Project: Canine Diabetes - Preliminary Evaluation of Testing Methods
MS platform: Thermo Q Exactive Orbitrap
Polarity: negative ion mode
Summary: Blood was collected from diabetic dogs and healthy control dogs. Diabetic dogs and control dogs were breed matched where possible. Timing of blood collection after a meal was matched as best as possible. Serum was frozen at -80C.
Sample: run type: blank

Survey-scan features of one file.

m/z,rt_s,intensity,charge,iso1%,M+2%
118.016,3,4.1e6,-,-,-
197.808,3,5.0e7,-,-,-
195.811,3,4.2e7,-,-,-
199.805,3,2.3e7,-,-,-
112.986,3,5.9e6,-,-,-
162.982,3,1.5e5,-,-,-
116.929,3,6.5e6,-,-,-
106.041,3,2.3e6,-,-,-
117.929,3,7.4e5,-,-,-
83.025,3,7.4e5,-,-,-
179.936,3,3.5e5,-,-,-
131.036,3,3.4e5,-,-,-
145.052,3,3.3e5,-,-,-
123.902,3,3.3e5,-,-,-
107.036,3,3.1e5,-,-,-
114.934,3,3.1e5,-,-,-
163.062,3,2.7e5,-,-,-
157.052,3,2.5e5,-,-,-
130.041,3,2.3e5,-,-,-
179.903,3,2.2e5,-,-,-
109.041,3,2.2e5,-,-,-
100.933,3,2.0e5,-,-,-
122.036,3,2.0e5,-,-,-
118.927,3,1.9e5,-,-,-
120.057,3,1.9e5,-,-,-
110.036,3,1.7e5,-,-,-
124.052,3,1.6e5,-,-,-
148.052,3,1.6e5,-,-,-
218.855,3,1.4e5,-,-,-
580.069,4,5.7e5,-,-,-
854.592,4,3.8e5,1,54,-
802.561,4,2.6e5,1,45,26
127.870,4,2.6e5,-,-,-
173.926,4,2.2e5,-,-,-
216.853,4,2.1e5,-,-,-
828.575,4,1.5e5,-,-,-
184.916,4,1.5e5,-,-,-
149.994,4,1.5e5,-,-,-
186.079,4,1.4e5,-,-,-
170.871,4,4.5e6,-,-,-
180.900,4,4.4e6,1,4,31
172.868,4,2.7e6,-,-,-
126.881,4,1.2e6,-,-,-
134.865,4,1.1e6,-,-,-
215.868,4,1.1e6,-,-,-
136.910,4,9.6e5,-,-,-
258.916,4,9.1e5,-,-,-
189.931,4,7.3e5,-,-,-
128.878,4,7.2e5,-,-,-
217.866,4,6.6e5,-,-,-
138.907,4,4.2e5,-,-,-
174.865,4,4.2e5,-,-,-
145.942,4,3.5e5,-,-,-
167.871,4,3.4e5,-,-,-
248.887,4,3.0e5,-,-,-
326.903,4,2.9e5,-,-,-
178.904,4,2.7e5,-,-,-
225.897,4,2.6e5,-,-,-
168.876,4,2.5e5,-,-,-
189.858,4,2.2e5,-,-,-
189.870,4,2.0e5,-,-,-
148.919,4,1.8e5,-,-,-
169.868,4,1.7e5,-,-,-
194.924,4,1.7e5,-,-,-
203.938,4,1.6e5,-,-,-
230.882,4,1.6e5,-,-,-
472.833,4,1.5e5,-,-,-
290.854,4,1.4e5,-,-,-
190.928,4,1.3e7,1,4,3
146.939,4,7.9e6,1,1,1
308.864,4,4.1e6,1,9,8
336.859,4,2.6e6,1,11,9
408.788,4,1.3e6,1,13,9
326.830,4,1.3e6,1,12,32
298.835,4,1.0e6,-,-,-
132.868,4,1.0e6,-,-,-
102.948,4,8.6e5,-,-,-
188.933,4,8.2e5,-,-,-
180.973,4,7.9e5,-,-,-
554.719,4,7.4e5,1,18,17
240.911,4,6.2e5,1,11,-
316.801,4,6.1e5,1,12,61
306.868,4,5.7e5,-,-,-
144.943,4,5.4e5,-,-,-
262.858,4,5.1e5,-,-,-
136.863,4,4.4e5,-,-,-
154.974,4,4.3e5,-,-,-
320.886,4,4.2e5,-,-,-
178.978,4,4.1e5,-,-,-
334.863,4,3.9e5,-,-,-
476.776,4,3.7e5,1,15,-
482.790,4,3.7e5,-,-,-
300.832,4,3.7e5,-,-,-
335.862,4,3.5e5,-,-,-
398.760,4,2.9e5,-,-,-
406.793,4,2.8e5,1,34,-
376.851,4,2.8e5,-,-,-
386.841,4,2.8e5,-,-,-
252.829,4,2.4e5,-,-,-
340.835,4,2.3e5,-,-,-
552.725,4,1.9e5,-,-,-
186.932,4,1.7e5,-,-,-
324.834,4,1.6e5,-,-,-
553.723,4,1.5e5,-,-,-
296.839,4,1.5e5,-,-,-
325.832,4,1.5e5,-,-,-
92.919,4,1.4e5,-,-,-
404.846,4,1.4e5,-,-,-
147.939,4,1.3e5,-,-,-
196.894,4,3.5e5,-,-,-
280.869,4,1.5e5,-,-,-
342.824,4,1.4e5,-,-,-
544.690,4,1.4e5,-,-,-
88.004,5,6.5e5,-,-,-
84.009,5,1.4e5,-,-,-
334.843,5,6.0e5,-,-,-
231.919,5,2.6e5,-,-,-
187.929,5,3.1e6,-,-,-
188.913,5,2.6e6,-,-,-
232.902,5,1.9e6,1,5,-
143.939,5,1.5e6,-,-,-
144.923,5,6.1e5,-,-,-
184.929,5,6.0e5,-,-,-
177.900,5,5.3e5,-,-,-
305.864,5,5.3e5,-,-,-
333.859,5,5.0e5,-,-,-
160.918,5,4.5e5,-,-,-
332.827,5,3.0e5,-,-,-
376.817,5,2.5e5,1,17,-
207.931,5,2.5e5,-,-,-
140.939,5,2.4e5,-,-,-
231.895,5,2.3e5,-,-,-
331.843,5,2.3e5,-,-,-
185.933,5,2.1e5,-,-,-
405.789,5,1.9e5,-,-,-
179.897,5,1.5e5,-,-,-
99.949,5,1.4e5,-,-,-
133.910,5,1.4e5,-,-,-
185.913,5,1.0e6,1,18,-
466.813,5,3.1e5,1,17,15
259.862,5,2.0e5,2,18,-
324.814,5,1.5e5,-,-,-
231.932,5,2.1e5,-,-,-
322.898,6,9.1e5,1,10,-
178.884,6,8.8e5,-,-,-
230.907,7,1.4e5,-,-,-
118.015,10,1.4e5,-,-,-
92.025,10,1.5e5,-,-,-
96.969,22,4.0e5,-,-,-
72.992,22,2.3e5,-,-,-
230.936,33,2.3e5,-,-,-
176.962,33,1.6e6,1,3,-
195.811,33,5.0e5,-,-,-
238.957,33,2.0e5,-,-,-
314.919,33,1.4e5,-,-,-
164.962,33,1.4e5,-,-,-
178.978,33,5.8e6,1,3,1
202.941,33,4.1e6,1,5,2
206.972,33,1.8e6,1,5,2
150.983,33,1.0e6,1,3,2
197.808,33,5.6e5,1,3,48
204.957,33,4.2e5,1,6,-
205.840,33,4.1e5,1,2,90
228.960,33,3.0e5,1,7,-
168.949,33,2.3e5,-,-,-
256.955,34,3.0e5,1,8,-
148.967,34,2.8e5,-,-,-
168.836,35,3.4e5,-,-,-
170.833,35,5.1e5,1,7,67
172.940,35,1.9e5,-,-,-
320.886,35,1.4e5,1,12,-
174.956,35,1.5e6,1,4,-
306.925,35,5.1e5,1,8,-
152.978,35,4.9e5,1,4,12
218.946,35,3.7e5,1,6,-
158.978,35,2.6e5,1,12,16
262.935,35,2.6e5,1,7,-
150.963,35,2.3e5,-,-,-
178.958,35,2.2e5,-,-,-
146.961,35,2.2e5,-,-,-
222.947,35,1.6e5,-,-,-
132.868,36,7.9e5,-,-,-
136.863,36,3.2e5,-,-,-
134.865,36,8.0e5,-,-,-
72.992,37,2.0e5,-,-,-
344.880,38,2.0e5,1,11,4
254.884,38,1.6e5,-,-,-
220.939,38,4.6e5,1,6,-
258.915,38,2.6e5,-,-,-
256.900,38,1.6e5,-,-,-
110.970,38,1.1e6,1,3,-
84.990,38,3.9e5,-,-,-
228.960,38,3.3e5,1,7,-
242.943,38,1.6e5,-,-,-
392.875,38,1.5e5,-,-,-
518.894,39,1.5e5,-,-,-
402.912,39,1.5e5,1,13,-
248.960,39,2.3e6,1,4,2
180.973,39,1.8e6,1,3,1
316.948,39,1.6e6,1,7,3
